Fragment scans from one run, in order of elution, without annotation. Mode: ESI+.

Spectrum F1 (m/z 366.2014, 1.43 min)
110.0250  1000; 223.1301  588; 178.1013  436; 251.1281  227; 269.1411  125; 166.0266  109; 138.0254  81; 120.0368  79; 206.1002  69; 237.1104  61; 130.0452  61; 224.1325  57; 116.0263  53; 111.0277  51; 179.1051  48; 136.0355  48; 229.1297  43; 164.0817  42

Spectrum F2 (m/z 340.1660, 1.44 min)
110.0248  1000; 120.0377  750; 323.1303  735; 266.1042  697; 305.1191  538; 155.0554  401; 244.1071  399; 147.0385  334; 70.0071  330; 177.0706  280; 249.0739  244; 288.0895  240; 130.0087  239; 129.0615  234; 227.0778  212; 86.0437  175; 186.0567  166; 263.1236  151

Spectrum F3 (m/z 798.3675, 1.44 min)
454.2227  1000; 798.3672  806; 511.2467  302; 455.2261  251; 442.1851  193; 612.2731  188; 155.0453  124; 357.1667  117; 268.1083  96; 780.3510  83; 327.1148  73; 555.2427  69; 424.1734  69; 244.1089  65; 187.0778  63; 512.2504  63; 325.1361  62; 284.1056  60

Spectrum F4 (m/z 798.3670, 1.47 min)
454.2237  1000; 798.3699  825; 511.2466  377; 455.2263  285; 357.1636  184; 612.2922  176; 442.1858  163; 155.0462  100; 268.1107  100; 424.1782  96; 512.2485  92; 555.2390  91; 187.0777  90; 795.3736  80; 594.2503  70; 284.1039  69; 613.2703  66; 345.1262  61

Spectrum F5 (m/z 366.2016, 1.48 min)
110.0251  1000; 223.1299  593; 178.1018  434; 251.1281  235; 120.0370  152; 130.0446  141; 166.0263  101; 269.1387  96; 70.0074  94; 129.0604  74; 127.0453  65; 224.1332  62; 166.0525  58; 136.0360  56; 138.0263  55; 155.0450  55; 164.0832  53; 111.0277  48

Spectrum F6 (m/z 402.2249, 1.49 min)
133.0196  1000; 129.0603  818; 86.0433  564; 171.0792  548; 72.0234  338; 157.0616  246; 143.0789  238; 110.0247  184; 127.0438  176; 70.0074  164; 232.1052  162; 155.0457  140; 215.0766  130; 171.0438  129; 86.0068  125; 159.0525  119; 187.0748  111; 173.0596  107

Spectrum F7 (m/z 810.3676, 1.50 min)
624.2984  1000; 454.2221  723; 810.3671  447; 625.3020  344; 455.2240  171; 171.0424  125; 438.1911  122; 357.1631  112; 268.1091  83; 626.3074  75; 511.2475  69; 381.1684  45; 187.0771  41; 792.3599  39; 357.1226  38; 155.0452  36; 284.1052  36; 456.2272  35

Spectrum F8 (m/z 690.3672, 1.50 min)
690.3679  1000; 129.0601  297; 173.0952  230; 201.0949  221; 249.0491  177; 343.2212  170; 84.0275  109; 414.2986  108; 373.1594  105; 442.2958  99; 449.1819  99; 557.3273  99; 185.0974  85; 197.1354  74; 316.1346  73; 101.0590  62; 242.1638  54; 214.1650  52

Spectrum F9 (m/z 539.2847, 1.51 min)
539.2906  1000; 155.0453  261; 127.0445  251; 255.1227  180; 312.1513  180; 215.1118  148; 385.1981  84; 325.1355  58; 70.0073  58; 482.2576  58; 183.0799  47; 421.2140  45; 129.0601  43; 171.0431  37; 313.1508  36; 175.0853  34; 268.1085  31; 140.0408  30

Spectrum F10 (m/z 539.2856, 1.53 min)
539.2911  1000; 155.0452  350; 127.0441  345; 255.1230  182; 215.1122  171; 312.1495  171; 385.1980  117; 70.0074  84; 482.2534  65; 268.1090  64; 183.0811  64; 171.0430  60; 129.0604  51; 215.0849  50; 325.1385  45; 175.0863  42; 272.1417  40; 120.0380  39

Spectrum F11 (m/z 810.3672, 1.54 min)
624.2989  1000; 454.2225  691; 810.3687  383; 625.3023  375; 455.2258  162; 171.0438  121; 357.1621  97; 511.2485  91; 438.1917  86; 626.3082  79; 268.1084  68; 244.1054  45; 439.1937  44; 381.1643  41; 284.1089  36; 187.0761  31; 155.0458  30; 456.2214  30

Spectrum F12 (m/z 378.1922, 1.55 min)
136.0354  1000; 116.0257  229; 235.1209  148; 120.0370  143; 137.0381  81; 122.0275  74; 129.0611  50; 70.0075  49; 279.1149  47; 72.0241  43; 177.0701  43; 175.0854  36; 361.1713  36; 171.0425  33; 86.0069  30; 119.0045  26; 158.0572  23; 143.0430  22

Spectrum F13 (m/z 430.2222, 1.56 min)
260.1033  1000; 171.0429  654; 86.0071  521; 143.0421  479; 302.1543  434; 143.0794  270; 86.0432  182; 147.0384  159; 261.1067  115; 129.0608  93; 70.0073  91; 189.0923  83; 172.0472  70; 303.1582  66; 244.1082  57; 217.0921  54; 144.0451  53; 84.0276  50

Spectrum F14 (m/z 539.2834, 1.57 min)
127.0442  1000; 539.2874  958; 155.0454  735; 215.1118  461; 385.1980  323; 482.2542  236; 268.1095  174; 312.1517  160; 325.1374  150; 171.0435  141; 255.1227  137; 70.0085  117; 250.0978  107; 272.1424  100; 143.0425  87; 228.0723  76; 386.2016  74; 128.0481  71

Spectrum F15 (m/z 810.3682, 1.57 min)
624.2995  1000; 454.2232  688; 810.3707  363; 625.3025  303; 455.2263  140; 357.1656  134; 171.0434  122; 438.1908  95; 626.3053  92; 268.1091  89; 511.2492  70; 456.2322  43; 426.1920  40; 244.1079  35; 187.0787  33; 260.1021  30; 606.2825  28; 300.0998  26

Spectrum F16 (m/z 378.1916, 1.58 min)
136.0355  1000; 116.0260  277; 235.1208  139; 120.0369  110; 137.0389  91; 72.0238  62; 70.0078  55; 279.1152  49; 177.0709  33; 119.0047  29; 169.0998  29; 175.0861  25; 86.0079  24; 122.0276  24; 361.1712  23; 129.0607  22

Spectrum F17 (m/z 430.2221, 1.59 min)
260.1032  1000; 171.0430  906; 302.1542  825; 86.0072  771; 143.0424  658; 143.0792  311; 189.0941  169; 303.1573  156; 147.0384  134; 261.1066  127; 86.0438  121; 129.0606  76; 101.0213  73; 217.0911  73; 172.0465  65; 189.0580  63; 70.0074  58; 132.0600  57

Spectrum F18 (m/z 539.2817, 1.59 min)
127.0440  1000; 155.0451  871; 539.2824  566; 215.1123  542; 385.1980  359; 482.2556  310; 325.1359  207; 268.1095  195; 70.0069  167; 171.0424  151; 272.1410  105; 386.2010  96; 156.0472  81; 250.0966  74; 228.0732  70; 521.2675  68; 128.0477  66; 483.2635  63

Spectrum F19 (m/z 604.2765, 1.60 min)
419.1882  1000; 171.0429  750; 270.1250  688; 242.1269  312; 420.1914  244; 186.0561  203; 249.1048  182; 230.0888  113; 455.2190  96; 150.0215  92; 143.0426  91; 421.1874  90; 271.1281  86; 169.0261  79; 172.0461  73; 129.0596  66; 356.1443  58; 86.0077  56

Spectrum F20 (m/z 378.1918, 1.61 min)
136.0353  1000; 116.0258  244; 235.1208  127; 137.0390  89; 120.0370  78; 72.0238  64; 70.0076  56; 279.1145  45; 169.0997  26; 119.0052  25; 175.0857  23; 177.0699  22

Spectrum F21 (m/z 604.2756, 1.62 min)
419.1880  1000; 171.0432  758; 270.1248  690; 242.1270  289; 420.1903  231; 186.0566  205; 249.1040  165; 230.0889  132; 150.0206  115; 169.0274  103; 271.1288  103; 143.0429  101; 172.0461  83; 455.2192  82; 421.1875  74; 129.0605  73; 157.0615  62; 86.0074  59

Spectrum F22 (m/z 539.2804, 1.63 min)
127.0443  1000; 155.0453  857; 215.1122  622; 539.2814  566; 385.1982  404; 482.2559  305; 268.1091  206; 325.1356  190; 70.0073  158; 272.1408  109; 250.0970  103; 128.0473  97; 171.0435  96; 156.0471  86; 483.2596  81; 216.1158  76; 386.2028  71; 228.0725  66

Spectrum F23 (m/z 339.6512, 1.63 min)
120.0369  1000; 177.0701  458; 175.0861  259; 86.0073  213; 158.0561  150; 143.0425  128; 171.0439  125; 159.0411  95; 121.0407  89; 110.0251  87; 269.1058  78; 227.0785  71; 304.1450  60; 244.1427  59; 326.1326  58; 197.9461  57; 116.0251  54; 129.0618  53

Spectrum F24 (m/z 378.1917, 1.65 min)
136.0354  1000; 116.0258  242; 120.0368  148; 235.1205  139; 137.0390  82; 177.0696  58; 72.0235  57; 279.1147  53; 361.1711  38; 175.0858  36; 70.0072  35; 119.0049  28; 236.1249  22; 171.0427  22; 86.0077  21

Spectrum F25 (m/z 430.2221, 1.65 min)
302.1544  1000; 171.0434  760; 86.0075  605; 143.0429  525; 260.1028  325; 189.0930  203; 303.1570  161; 143.0786  120; 86.0441  76; 217.0911  62; 101.0218  60; 172.0453  56; 147.0395  56; 132.0611  55; 70.0075  52; 314.1570  51; 189.0580  42; 129.0606  40

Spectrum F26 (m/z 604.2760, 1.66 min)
419.1879  1000; 171.0431  697; 270.1248  691; 242.1264  290; 230.0892  288; 420.1906  233; 186.0564  208; 249.1042  184; 271.1281  119; 169.0272  99; 421.1878  87; 150.0209  85; 455.2207  75; 129.0606  74; 311.1800  72; 172.0453  70; 244.1066  66; 293.1657  65

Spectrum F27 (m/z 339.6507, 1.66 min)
120.0368  1000; 177.0696  453; 175.0858  250; 86.0076  242; 171.0427  154; 143.0428  142; 158.0568  117; 159.0410  95; 121.0399  93; 116.0265  81; 269.1042  70; 304.1452  67; 326.1300  64; 187.0399  60; 300.1031  53; 238.0963  48; 112.0408  48; 102.0064  44

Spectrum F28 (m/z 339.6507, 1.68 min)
120.0369  1000; 177.0699  451; 175.0861  281; 86.0073  173; 171.0426  146; 143.0433  141; 158.0573  107; 159.0404  101; 121.0401  82; 187.0411  74; 261.1024  70; 116.0261  64; 269.1046  60; 178.0733  56; 300.1017  49; 326.1331  47; 304.1450  46; 238.0965  43

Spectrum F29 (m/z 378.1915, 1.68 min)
136.0353  1000; 120.0368  321; 116.0256  247; 235.1206  146; 177.0696  127; 361.1719  90; 137.0388  73; 175.0863  66; 279.1145  55; 86.0076  49; 72.0238  48; 143.0421  43; 171.0426  43; 70.0073  36; 158.0569  33; 121.0400  28; 119.0056  25; 221.0784  21

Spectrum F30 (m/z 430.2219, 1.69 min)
302.1542  1000; 171.0428  660; 86.0075  590; 143.0423  525; 260.1030  268; 189.0938  203; 217.0918  167; 303.1577  163; 143.0794  127; 70.0074  105; 86.0440  93; 172.0455  91; 129.0603  77; 101.0222  74; 314.1566  73; 183.1194  61; 132.0613  60; 144.0471  51

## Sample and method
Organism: Bacteroides thetaiotaomicron
Mass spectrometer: impact HD
Time: 48 h
Treatment: no supplement (control)
Medium: diluted BHI
Extract: 50% methanol-water
Setting: anaerobic
Strain: VPI-5482
Title: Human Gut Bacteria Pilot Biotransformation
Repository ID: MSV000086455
